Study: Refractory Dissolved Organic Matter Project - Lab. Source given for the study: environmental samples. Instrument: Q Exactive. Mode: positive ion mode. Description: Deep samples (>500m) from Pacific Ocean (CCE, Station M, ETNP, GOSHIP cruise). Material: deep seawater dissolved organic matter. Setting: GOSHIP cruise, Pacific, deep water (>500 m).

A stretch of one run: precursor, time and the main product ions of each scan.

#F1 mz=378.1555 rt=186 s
productMz = { 304.1169, 315.1306, 319.1287, 329.1115, 333.1423, 335.1204, 335.1595, 343.1277, 347.1236, 347.1625, 360.1456, 361.1013, 361.1395, 361.1772 };
intensity = { 14, 15, 38, 14, 40, 13, 17, 15, 62, 31, 31, 14, 100, 51 };

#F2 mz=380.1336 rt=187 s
productMz = { 307.1303, 321.1094, 321.1467, 331.1308, 335.1267, 335.1624, 345.1463, 349.1415, 362.1198, 362.2003, 363.1194, 363.1578, 363.1965, 380.1287 };
intensity = { 17, 18, 25, 13, 22, 19, 17, 38, 25, 14, 34, 77, 17, 100 };

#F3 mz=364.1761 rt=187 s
productMz = { 194.1165, 300.1245, 304.1210, 318.1357, 319.1293, 328.1200, 332.1174, 336.1455, 346.0926, 346.1311, 346.1672, 347.1285, 347.1573, 364.1807 };
intensity = { 3, 3, 5, 7, 3, 3, 5, 2, 4, 13, 7, 3, 4, 100 };

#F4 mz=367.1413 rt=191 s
productMz = { 276.1206, 290.1020, 304.1176, 308.1092, 318.0949, 322.1280, 322.1644, 332.1122, 332.1481, 336.1055, 336.1467, 350.1237, 350.1569, 350.1967 };
intensity = { 20, 35, 35, 37, 23, 50, 19, 31, 25, 51, 23, 100, 74, 24 };

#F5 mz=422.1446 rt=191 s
productMz = { 349.1414, 362.1285, 363.1600, 373.1397, 377.1365, 386.2023, 391.1153, 391.1526, 404.1364, 404.2102, 405.1206, 405.1677, 405.2082, 422.1467 };
intensity = { 36, 29, 40, 36, 35, 35, 33, 52, 46, 53, 61, 100, 42, 73 };

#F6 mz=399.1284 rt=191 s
productMz = { 255.0974, 304.1189, 319.1157, 322.0930, 322.1292, 336.1469, 337.1290, 340.1407, 350.1204, 364.1394, 365.1196, 368.1317, 382.1461, 382.1849 };
intensity = { 88, 33, 36, 40, 51, 39, 44, 42, 54, 55, 48, 71, 100, 36 };

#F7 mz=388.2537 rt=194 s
productMz = { 133.0856, 388.2498 };
intensity = { 27, 100 };

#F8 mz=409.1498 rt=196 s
productMz = { 292.1193, 317.1152, 331.1298, 345.1463, 348.1442, 349.1026, 349.1428, 359.1233, 363.1552, 373.1404, 377.1369, 377.1746, 391.1504, 391.1911 };
intensity = { 21, 21, 24, 27, 20, 15, 39, 85, 45, 16, 75, 27, 100, 36 };

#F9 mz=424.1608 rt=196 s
productMz = { 333.1434, 347.1266, 351.1579, 361.1414, 363.1556, 364.1450, 365.1356, 379.1501, 392.1403, 393.1277, 406.1473, 406.2222, 407.1396, 407.1884 };
intensity = { 31, 49, 36, 48, 33, 39, 64, 61, 37, 78, 55, 37, 100, 100 };

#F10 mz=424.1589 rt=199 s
productMz = { 346.1251, 374.1231, 378.1547, 391.1505, 392.1313, 405.1658, 405.2077, 406.1447, 406.2208, 424.1610 };
intensity = { 28, 24, 23, 26, 38, 30, 22, 53, 23, 100 };

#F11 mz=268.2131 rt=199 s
productMz = { 103.0748, 194.0796, 208.0953, 222.1118, 222.1487, 236.0914, 240.0649, 240.1018, 250.1066, 250.1422, 250.1772 };
intensity = { 19, 14, 27, 39, 19, 15, 13, 23, 100, 71, 19 };

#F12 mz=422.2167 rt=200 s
productMz = { 114.0544, 192.1009, 358.1998, 368.1832, 376.2104, 386.1967, 404.2089, 422.2189 };
intensity = { 2, 3, 2, 3, 3, 6, 8, 100 };

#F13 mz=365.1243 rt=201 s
productMz = { 291.1346, 305.1189, 305.1476, 315.1343, 319.1290, 319.1665, 320.1494, 333.1107, 333.1470, 337.1429, 347.1242, 347.1624, 347.2005, 348.1455 };
intensity = { 21, 26, 29, 17, 34, 23, 14, 25, 65, 13, 49, 100, 11, 12 };

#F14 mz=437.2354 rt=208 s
productMz = { 359.1232, 363.1574, 373.1424, 377.1374, 377.1744, 387.1198, 387.1596, 391.1501, 391.1887, 405.1273, 405.1707, 419.1381, 419.1870, 437.2383 };
intensity = { 1, 1, 1, 1, 1, 1, 1, 1, 1, 2, 1, 3, 3, 100 };

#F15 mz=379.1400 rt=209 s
productMz = { 347.1241, 347.1613, 361.1391, 361.1745 };
intensity = { 63, 56, 100, 86 };

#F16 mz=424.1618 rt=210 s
productMz = { 365.1342, 392.1342, 393.1273, 393.1673, 406.2207, 407.1366, 407.1885 };
intensity = { 81, 76, 79, 75, 52, 90, 100 };

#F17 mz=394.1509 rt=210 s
productMz = { 317.1136, 321.1100, 321.1462, 331.1272, 335.1253, 335.1620, 345.1096, 349.1404, 349.1784, 350.1624, 363.1237, 363.1548, 377.1324, 377.1732 };
intensity = { 23, 27, 29, 20, 60, 23, 23, 67, 29, 27, 60, 74, 59, 100 };

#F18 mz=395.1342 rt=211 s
productMz = { 317.1151, 321.1088, 321.1468, 335.1254, 335.1626, 345.1143, 345.1466, 349.1401, 349.1792, 359.1240, 363.1195, 363.1561, 377.1333, 377.1744 };
intensity = { 32, 30, 35, 60, 24, 28, 25, 49, 29, 23, 75, 77, 94, 100 };

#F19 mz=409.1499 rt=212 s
productMz = { 329.7414, 331.1295, 335.1218, 345.1414, 349.1401, 359.1217, 363.1556, 373.1364, 377.0969, 377.1346, 377.1727, 391.1523, 391.1884, 409.1559 };
intensity = { 3, 5, 4, 4, 6, 6, 6, 3, 3, 13, 10, 12, 10, 100 };

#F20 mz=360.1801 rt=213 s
productMz = { 286.1090, 300.1264, 314.1051, 314.1409, 315.1343, 316.1588, 328.1226, 332.1544, 342.0981, 342.1374, 342.1769, 343.1292, 360.1807 };
intensity = { 1, 1, 1, 1, 1, 1, 1, 1, 1, 2, 1, 1, 100 };

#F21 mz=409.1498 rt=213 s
productMz = { 244.1282, 331.1263, 335.1590, 345.1440, 349.1403, 363.1540, 365.1234, 377.1328, 377.1718, 390.1533, 391.1027, 391.1491, 391.1898, 409.1551 };
intensity = { 9, 5, 4, 4, 11, 8, 4, 13, 10, 4, 6, 15, 15, 100 };

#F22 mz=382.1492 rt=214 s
productMz = { 276.1227, 304.1186, 318.1346, 322.1252, 332.1154, 336.1458, 346.1295, 349.1405, 350.1248, 363.1561, 363.1945, 364.1412, 364.1808, 382.1450 };
intensity = { 10, 15, 17, 13, 13, 18, 10, 16, 29, 19, 9, 35, 19, 100 };

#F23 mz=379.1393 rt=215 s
productMz = { 305.1122, 319.1307, 319.1639, 333.1426, 333.1801, 334.1230, 346.0883, 347.1229, 347.1594, 360.1436, 360.1791, 361.1367, 361.1766, 362.1222 };
intensity = { 34, 64, 20, 33, 32, 36, 22, 50, 63, 30, 32, 90, 100, 25 };

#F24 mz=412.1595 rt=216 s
productMz = { 321.1081, 335.1222, 336.1108, 339.1234, 349.1420, 353.1397, 363.1222, 367.1564, 368.1370, 377.1349, 381.1306, 381.1773, 395.1496, 395.1871 };
intensity = { 49, 55, 41, 44, 59, 75, 74, 60, 41, 34, 62, 59, 100, 46 };

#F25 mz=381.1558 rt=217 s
productMz = { 320.1127, 321.1451, 335.1601, 348.1454, 349.1394, 362.1225, 362.1602, 362.1945, 363.1552 };
intensity = { 27, 28, 37, 30, 77, 57, 31, 38, 100 };

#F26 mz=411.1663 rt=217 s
productMz = { 316.1180, 320.1118, 334.1281, 338.1176, 348.1072, 348.1441, 352.1371, 362.1236, 366.1507, 376.1380, 380.1346, 394.1448, 394.1936, 411.1685 };
intensity = { 26, 25, 41, 23, 23, 31, 35, 41, 31, 26, 76, 57, 40, 100 };

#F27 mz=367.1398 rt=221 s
productMz = { 289.1155, 290.1028, 293.1189, 293.1511, 307.1291, 317.1131, 321.1443, 334.1292, 335.1241, 335.1609, 348.1416, 349.1393, 349.1778, 350.1247 };
intensity = { 15, 14, 24, 21, 51, 23, 44, 15, 89, 42, 29, 100, 49, 16 };

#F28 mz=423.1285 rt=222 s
productMz = { 62.9221, 67.0296, 151.9540, 275.7899, 328.6626, 363.1564, 366.8126, 391.1507, 404.2102, 405.1680, 405.2065, 406.8935, 423.1233 };
intensity = { 4, 4, 7, 5, 7, 9, 7, 12, 7, 14, 8, 5, 100 };

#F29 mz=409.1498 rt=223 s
productMz = { 349.1424, 377.1352, 377.1708, 391.1503, 391.1869, 409.1545 };
intensity = { 10, 11, 10, 13, 10, 100 };

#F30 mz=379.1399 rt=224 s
productMz = { 303.1334, 319.1282, 319.1650, 333.1423, 333.1838, 334.1260, 346.1311, 347.1268, 347.1624, 359.2034, 360.1420, 360.1813, 361.1430, 361.1784 };
intensity = { 36, 72, 43, 60, 27, 31, 28, 86, 69, 21, 37, 40, 100, 97 };

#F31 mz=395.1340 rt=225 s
productMz = { 317.1144, 321.1089, 321.1458, 335.1245, 335.1621, 345.1467, 349.1398, 349.1796, 359.1618, 363.1200, 363.1575, 377.1365, 377.1728, 395.1364 };
intensity = { 5, 5, 7, 11, 7, 6, 9, 6, 5, 12, 17, 13, 20, 100 };

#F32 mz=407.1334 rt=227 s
productMz = { 75.9082, 282.7345, 289.7938, 345.1319, 347.1224, 347.1610, 361.1736, 363.2350, 375.1163, 375.1546, 389.1290, 389.1705, 389.2110, 397.6890 };
intensity = { 27, 25, 26, 27, 54, 31, 69, 56, 42, 66, 59, 100, 71, 27 };

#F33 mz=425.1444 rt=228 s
productMz = { 88.9870, 141.9222, 225.0733, 274.8058, 313.3453, 364.1359, 365.1349, 375.1544, 392.1344, 393.1296, 393.1682, 406.1536, 407.1385, 407.1829 };
intensity = { 28, 27, 29, 29, 29, 41, 67, 45, 57, 54, 42, 55, 42, 100 };

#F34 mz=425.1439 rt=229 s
productMz = { 70.9335, 113.0988, 190.0245, 256.8393, 291.1829, 318.1366, 364.1392, 392.1378, 393.1297, 393.1698, 407.1430, 407.1870, 419.8191, 425.1389 };
intensity = { 5, 5, 5, 6, 5, 5, 8, 8, 8, 12, 10, 11, 6, 100 };

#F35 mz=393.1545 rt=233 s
productMz = { 315.1353, 319.1292, 329.1444, 333.1445, 343.1311, 347.1241, 347.1630, 361.1041, 361.1413, 361.1790, 375.1136, 375.1555, 375.1950, 376.1431 };
intensity = { 18, 38, 20, 59, 24, 32, 42, 18, 93, 50, 18, 100, 69, 20 };

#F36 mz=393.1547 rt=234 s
productMz = { 333.1470, 347.1630, 361.1416, 361.1801, 375.1569, 375.1961 };
intensity = { 61, 45, 100, 49, 78, 53 };

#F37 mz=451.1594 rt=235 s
productMz = { 165.0762, 363.2215, 373.1399, 378.2848, 389.1226, 391.1100, 391.1949, 405.2077, 419.1481, 433.1134, 433.1601, 433.2031, 439.4612, 451.1636 };
intensity = { 3, 3, 5, 5, 4, 5, 5, 3, 5, 5, 6, 4, 4, 100 };

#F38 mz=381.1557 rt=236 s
productMz = { 307.1279, 320.1106, 321.1111, 321.1430, 331.1263, 335.1227, 335.1590, 348.1463, 349.1398, 349.1764, 362.1231, 362.1593, 363.1549, 363.1927 };
intensity = { 34, 33, 31, 54, 40, 35, 37, 39, 97, 43, 45, 42, 100, 53 };

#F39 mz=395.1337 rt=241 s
productMz = { 317.1444, 321.1440, 335.1241, 335.1636, 349.1413, 363.1186, 363.1557, 377.1357, 377.1736, 395.1289 };
intensity = { 5, 7, 7, 8, 6, 9, 17, 11, 15, 100 };

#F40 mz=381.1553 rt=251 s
productMz = { 321.1444, 349.1389, 363.1580 };
intensity = { 42, 100, 58 };

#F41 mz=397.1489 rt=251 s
productMz = { 184.0960, 259.0941, 305.1125, 319.1284, 323.1276, 337.1390, 347.1225, 351.1587, 352.1365, 361.1360, 365.1345, 365.1748, 379.1519, 379.1873 };
intensity = { 72, 22, 21, 34, 30, 64, 38, 46, 24, 21, 100, 33, 60, 33 };

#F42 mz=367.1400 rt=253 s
productMz = { 243.0998, 289.1024, 293.1137, 293.1496, 303.1260, 306.1340, 307.1277, 317.1093, 321.1440, 335.1238, 335.1608, 339.1594, 349.1387, 349.1824 };
intensity = { 27, 32, 44, 35, 32, 31, 61, 29, 55, 100, 76, 25, 81, 44 };

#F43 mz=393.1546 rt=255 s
productMz = { 315.1314, 319.1280, 333.1444, 343.1264, 347.1590, 348.1464, 361.1405, 361.1769, 375.1539, 375.1943 };
intensity = { 27, 28, 72, 25, 48, 20, 100, 35, 85, 43 };

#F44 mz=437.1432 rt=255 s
productMz = { 80.9830, 84.0942, 170.9523, 220.9676, 231.9698, 373.4565, 375.1413, 377.1290, 377.1734, 393.1095, 405.1262, 405.1649, 419.1357, 437.1384 };
intensity = { 2, 1, 2, 1, 2, 2, 3, 4, 1, 2, 4, 3, 5, 100 };

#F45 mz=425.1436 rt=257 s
productMz = { 66.0006, 87.9488, 122.8461, 186.1359, 245.1173, 351.1581, 365.1387, 376.8292, 393.1203, 393.1662, 406.1537, 407.1385, 407.1866, 407.2268 };
intensity = { 49, 49, 44, 40, 55, 74, 79, 43, 44, 98, 48, 100, 62, 71 };

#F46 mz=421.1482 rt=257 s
productMz = { 68.8976, 70.0900, 95.9475, 111.0653, 185.0280, 242.9752, 243.1111, 298.0769, 347.1239, 361.1394, 389.1343, 389.1738, 403.1470, 421.1525 };
intensity = { 2, 2, 2, 2, 2, 2, 2, 2, 3, 5, 3, 4, 5, 100 };

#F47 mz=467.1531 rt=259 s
productMz = { 96.0655, 145.9261, 147.1752, 151.1813, 155.0480, 202.1324, 242.1216, 367.9248, 373.4438, 379.2807, 423.1248, 448.2341, 462.1317, 467.1484 };
intensity = { 3, 3, 3, 3, 3, 3, 3, 3, 3, 3, 3, 5, 3, 100 };

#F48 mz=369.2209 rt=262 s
productMz = { 55.0182, 113.0593, 114.0626, 141.0848, 142.0877, 164.0814, 369.2200 };
intensity = { 3, 93, 3, 68, 2, 9, 100 };

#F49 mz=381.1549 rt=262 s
productMz = { 257.1163, 303.1201, 307.1298, 317.1407, 321.1446, 331.1289, 335.1598, 336.1443, 348.1448, 349.1400, 349.1769, 362.1965, 363.1553, 363.1965 };
intensity = { 27, 32, 36, 26, 60, 31, 51, 30, 30, 100, 49, 32, 86, 52 };

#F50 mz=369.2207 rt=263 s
productMz = { 55.0183, 113.0593, 114.0626, 141.0847, 164.0815, 369.2200 };
intensity = { 3, 93, 4, 66, 9, 100 };

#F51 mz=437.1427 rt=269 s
productMz = { 87.8621, 103.8951, 152.0240, 193.1925, 195.1989, 202.1217, 313.1052, 320.6646, 323.2034, 363.1602, 375.1432, 419.1269, 419.1808, 437.1367 };
intensity = { 1, 1, 2, 1, 1, 1, 1, 2, 1, 3, 3, 5, 3, 100 };

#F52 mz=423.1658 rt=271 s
productMz = { 345.1437, 349.1364, 349.1766, 363.1523, 374.1243, 377.1750, 379.1360, 391.1040, 391.1488, 391.1896, 395.1215, 405.1181, 405.1607, 405.2057 };
intensity = { 33, 54, 32, 64, 30, 33, 66, 72, 100, 40, 33, 59, 79, 39 };

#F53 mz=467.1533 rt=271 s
productMz = { 97.8756, 112.9136, 132.8649, 139.1849, 164.1297, 240.9998, 283.6985, 287.1228, 367.2216, 370.8544, 383.3415, 423.1210, 435.1284, 467.1470 };
intensity = { 3, 3, 3, 3, 3, 3, 3, 3, 3, 3, 3, 4, 3, 100 };

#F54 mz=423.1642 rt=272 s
productMz = { 333.8943, 347.1133, 361.1240, 361.1638, 363.1552, 364.1414, 377.1770, 379.1372, 387.2759, 391.1476, 391.1914, 405.1602, 405.2027, 412.3642 };
intensity = { 22, 23, 46, 32, 83, 27, 29, 61, 24, 68, 39, 100, 35, 39 };

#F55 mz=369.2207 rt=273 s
productMz = { 55.0180, 69.0636, 78.0447, 113.0592, 114.0625, 141.0847, 142.0883, 164.0815, 369.2201 };
intensity = { 4, 2, 2, 100, 7, 73, 4, 11, 83 };

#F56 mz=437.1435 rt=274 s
productMz = { 70.9297, 114.9690, 130.9131, 269.0193, 329.3262, 375.1439, 391.1512, 393.1542, 405.1641, 419.1364, 420.2035 };
intensity = { 29, 31, 40, 25, 26, 45, 58, 56, 51, 100, 27 };

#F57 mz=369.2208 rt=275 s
productMz = { 55.0184, 69.0636, 78.0448, 113.0594, 114.0626, 141.0848, 142.0883, 164.0816, 369.2205 };
intensity = { 3, 2, 2, 100, 7, 73, 4, 9, 75 };

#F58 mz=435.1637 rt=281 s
productMz = { 403.1474, 417.1617, 435.1698 };
intensity = { 4, 7, 100 };

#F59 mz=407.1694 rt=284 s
productMz = { 301.1427, 329.1383, 333.1450, 345.1299, 347.1189, 347.1606, 361.1289, 361.1716, 363.1433, 375.1140, 375.1543, 389.1271, 389.1704, 390.1547 };
intensity = { 22, 34, 43, 22, 32, 54, 30, 20, 26, 27, 100, 27, 58, 23 };

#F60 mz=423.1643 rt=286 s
productMz = { 313.1103, 349.1417, 361.1242, 361.1627, 363.1102, 363.1556, 373.1401, 379.1358, 391.1006, 391.1487, 405.1138, 405.1581, 405.2076, 423.1696 };
intensity = { 2, 5, 4, 3, 3, 5, 3, 8, 3, 6, 2, 6, 3, 100 };

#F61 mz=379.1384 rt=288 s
productMz = { 245.1175, 273.1090, 301.1035, 315.1257, 315.1603, 319.1256, 319.1596, 333.1324, 333.1826, 347.1227, 347.1602, 361.1272, 361.1753, 379.1343 };
intensity = { 3, 4, 5, 5, 4, 6, 4, 6, 4, 7, 7, 8, 8, 100 };

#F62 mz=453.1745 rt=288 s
productMz = { 125.8784, 239.1100, 257.1173, 302.1130, 361.1410, 379.1549, 379.1928, 389.1753, 391.1764, 393.1641, 409.1492, 417.8410, 421.1587, 435.1685 };
intensity = { 27, 35, 26, 26, 36, 27, 43, 27, 38, 46, 40, 34, 100, 77 };

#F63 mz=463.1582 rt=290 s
productMz = { 98.8549, 183.9298, 185.0260, 399.1933, 400.1328, 401.1584, 403.1432, 403.1831, 419.1693, 431.1393, 431.1841, 445.1512, 445.1953, 463.1548 };
intensity = { 1, 1, 1, 1, 1, 2, 2, 2, 2, 2, 2, 2, 3, 100 };

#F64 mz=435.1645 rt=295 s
productMz = { 266.8975, 357.1417, 361.1407, 373.1274, 373.1673, 375.1578, 382.9924, 389.1690, 391.1364, 391.1767, 403.1476, 403.1909, 417.1613, 435.1673 };
intensity = { 1, 2, 2, 2, 3, 5, 1, 3, 2, 3, 4, 2, 3, 100 };

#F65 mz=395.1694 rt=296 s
productMz = { 151.0752, 257.1163, 261.1094, 275.1261, 289.1075, 303.1242, 317.1026, 317.1397, 331.1550, 335.1128, 335.1561, 363.1034, 363.1552, 377.1656 };
intensity = { 51, 48, 48, 49, 67, 51, 49, 81, 56, 62, 66, 51, 100, 88 };

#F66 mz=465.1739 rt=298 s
productMz = { 113.8913, 114.0408, 171.9320, 265.7079, 327.1223, 364.3197, 387.1573, 403.1735, 419.1723, 421.1478, 433.1101, 433.1543, 447.1275, 447.1715 };
intensity = { 33, 29, 30, 29, 29, 30, 49, 51, 64, 77, 45, 61, 77, 100 };

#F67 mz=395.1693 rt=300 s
productMz = { 257.1168, 285.1119, 299.1274, 303.1246, 313.1436, 317.1058, 317.1345, 321.1423, 331.1547, 335.1109, 335.1588, 359.1505, 363.1554, 377.1661 };
intensity = { 66, 50, 65, 47, 56, 71, 84, 51, 65, 54, 50, 56, 100, 78 };

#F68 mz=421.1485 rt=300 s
productMz = { 237.0929, 315.1257, 345.1344, 347.1637, 359.1494, 359.1880, 361.1366, 361.1761, 377.1603, 389.1309, 389.1739, 403.1310, 403.1841, 421.1438 };
intensity = { 2, 1, 1, 1, 1, 1, 2, 1, 3, 3, 5, 3, 3, 100 };

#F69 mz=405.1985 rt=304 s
productMz = { 62.9997, 69.0634, 90.9939, 113.0591, 141.0845, 149.0358, 164.0812, 405.1982 };
intensity = { 2, 2, 13, 12, 69, 85, 6, 100 };

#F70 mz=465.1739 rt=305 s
productMz = { 447.1725, 465.1795 };
intensity = { 4, 100 };

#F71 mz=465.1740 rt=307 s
productMz = { 251.0880, 328.2561, 391.1519, 403.1358, 403.1749, 405.1614, 415.1436, 421.1468, 428.3104, 429.1536, 433.1554, 433.2001, 447.1672, 465.1808 };
intensity = { 1, 1, 2, 2, 2, 2, 2, 3, 1, 2, 4, 2, 6, 100 };

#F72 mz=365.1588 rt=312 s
productMz = { 245.1160, 259.1323, 262.1432, 273.1101, 287.1276, 301.1433, 305.1039, 305.1409, 319.1554, 329.1387, 333.1403, 337.1766, 347.1512, 365.1631 };
intensity = { 14, 13, 12, 10, 21, 17, 10, 20, 18, 11, 12, 10, 24, 100 };

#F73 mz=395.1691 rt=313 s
productMz = { 257.1160, 271.1320, 289.1056, 299.1277, 303.1242, 317.1021, 317.1393, 331.1548, 335.1524, 345.1356, 349.1652, 363.1534, 377.1607, 395.1726 };
intensity = { 25, 24, 18, 25, 19, 19, 28, 24, 18, 18, 18, 28, 26, 100 };

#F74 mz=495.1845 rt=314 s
productMz = { 165.0909, 181.0850, 194.9604, 339.1236, 343.1172, 403.1471, 421.1638, 433.1876, 435.1779, 445.1579, 451.1606, 463.1248, 463.1665, 477.1811 };
intensity = { 35, 31, 66, 31, 37, 29, 39, 33, 34, 34, 65, 33, 72, 100 };

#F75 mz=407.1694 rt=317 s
productMz = { 283.1324, 287.1274, 301.1425, 311.1271, 329.1387, 343.1544, 347.1147, 347.1497, 357.1313, 361.1653, 371.1486, 375.1501, 389.1588, 407.1718 };
intensity = { 10, 8, 10, 8, 13, 9, 8, 13, 8, 10, 8, 15, 16, 100 };

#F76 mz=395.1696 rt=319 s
productMz = { 257.1169, 271.1322, 289.1053, 289.1422, 299.1275, 303.1236, 317.1388, 331.1546, 335.1514, 349.1627, 359.1493, 363.1500, 377.1622, 395.1728 };
intensity = { 18, 26, 18, 23, 26, 20, 41, 23, 27, 19, 20, 26, 30, 100 };

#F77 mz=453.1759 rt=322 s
productMz = { 393.1688, 409.1496, 421.1598, 435.1658, 453.1793 };
intensity = { 5, 4, 6, 6, 100 };

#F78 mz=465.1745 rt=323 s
productMz = { 59.9054, 127.9860, 228.0602, 247.7294, 295.7759, 383.1908, 389.1606, 401.1671, 403.1740, 433.1526, 447.1683, 465.1781 };
intensity = { 1, 1, 1, 1, 2, 1, 1, 1, 3, 1, 3, 100 };

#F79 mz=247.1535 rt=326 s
productMz = { 159.0801, 173.0956, 187.0751, 187.1112, 205.0846, 219.0800, 219.1011, 219.1183, 227.0484, 229.1197, 232.0881, 232.1244, 241.0644, 247.1527 };
intensity = { 7, 8, 13, 14, 7, 9, 8, 13, 15, 8, 10, 8, 18, 100 };

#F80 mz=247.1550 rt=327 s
productMz = { 173.0954, 187.0745, 187.1113, 201.0908, 201.1268, 215.0686, 219.0796, 219.1009, 219.1188, 227.0489, 232.0888, 241.0641, 245.0602, 247.1528 };
intensity = { 8, 12, 15, 8, 7, 7, 9, 8, 13, 27, 11, 15, 8, 100 };

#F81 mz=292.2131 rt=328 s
productMz = { 70.0648, 204.1034, 218.1188, 232.0961, 246.1165, 246.1515, 260.0896, 260.1267, 264.1071, 264.1443, 268.0306, 274.1087, 274.1447, 277.1224 };
intensity = { 100, 25, 24, 90, 43, 36, 60, 57, 35, 25, 44, 40, 62, 45 };

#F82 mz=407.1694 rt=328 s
productMz = { 283.1323, 287.1265, 301.1124, 301.1415, 311.1268, 315.1237, 315.1586, 329.1391, 343.1546, 347.1522, 361.1661, 375.1478, 389.1611, 407.1718 };
intensity = { 9, 8, 9, 12, 10, 10, 8, 16, 10, 14, 11, 12, 16, 100 };

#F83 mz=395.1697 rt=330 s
productMz = { 257.1160, 271.1321, 275.1258, 285.1107, 289.1412, 299.1290, 303.1239, 317.1400, 331.1555, 335.1516, 345.1354, 363.1524, 377.1620, 395.1716 };
intensity = { 17, 21, 18, 16, 16, 25, 22, 32, 20, 16, 17, 19, 22, 100 };

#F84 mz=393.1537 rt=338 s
productMz = { 255.1010, 269.1167, 273.1110, 287.1289, 301.1448, 315.1241, 315.1601, 329.1396, 333.1361, 347.1517, 361.1279, 375.1462, 375.1813, 393.1552 };
intensity = { 7, 7, 10, 10, 7, 13, 8, 9, 12, 11, 9, 12, 7, 100 };

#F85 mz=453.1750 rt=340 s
productMz = { 255.1019, 277.1066, 315.1244, 329.1397, 347.1526, 357.1345, 361.1336, 375.1444, 379.1536, 393.1651, 407.1758, 421.1519, 435.1637, 453.1784 };
intensity = { 4, 4, 4, 4, 4, 4, 4, 5, 4, 4, 4, 9, 5, 100 };

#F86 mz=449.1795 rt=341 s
productMz = { 311.1287, 325.1414, 343.1559, 371.1463, 385.1659, 389.1600, 405.1456, 405.1958, 417.1572, 431.1681 };
intensity = { 53, 53, 59, 79, 48, 76, 56, 50, 75, 100 };

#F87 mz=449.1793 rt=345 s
productMz = { 311.1300, 325.1450, 329.1345, 343.1562, 353.1384, 357.1304, 371.1532, 389.1592, 403.1755, 405.1458, 405.1992, 417.1572, 431.1666, 449.1847 };
intensity = { 3, 4, 3, 5, 3, 3, 5, 5, 4, 5, 3, 6, 7, 100 };

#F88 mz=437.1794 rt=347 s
productMz = { 299.1273, 313.1440, 317.1396, 327.1241, 331.1525, 341.1397, 359.1473, 373.1645, 377.1165, 377.1613, 391.1816, 393.1469, 405.1588, 419.1705 };
intensity = { 50, 62, 62, 65, 56, 60, 87, 53, 59, 65, 51, 53, 100, 92 };

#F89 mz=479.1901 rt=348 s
productMz = { 401.1601, 417.1914, 435.1535, 447.1734, 461.1822 };
intensity = { 54, 49, 58, 72, 100 };

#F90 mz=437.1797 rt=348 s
productMz = { 285.1104, 299.1284, 313.1440, 327.1240, 331.1552, 341.1393, 345.1332, 359.1518, 363.1414, 375.1768, 377.1639, 393.1466, 405.1576, 419.1674 };
intensity = { 61, 68, 58, 66, 56, 80, 57, 90, 53, 53, 71, 63, 100, 89 };

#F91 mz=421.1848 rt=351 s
productMz = { 315.1236, 315.1596, 325.1438, 329.1396, 343.1183, 343.1551, 357.1716, 361.1273, 361.1671, 375.1815, 377.1576, 389.1171, 389.1602, 403.1765 };
intensity = { 71, 67, 64, 73, 64, 100, 68, 72, 76, 61, 66, 73, 66, 99 };
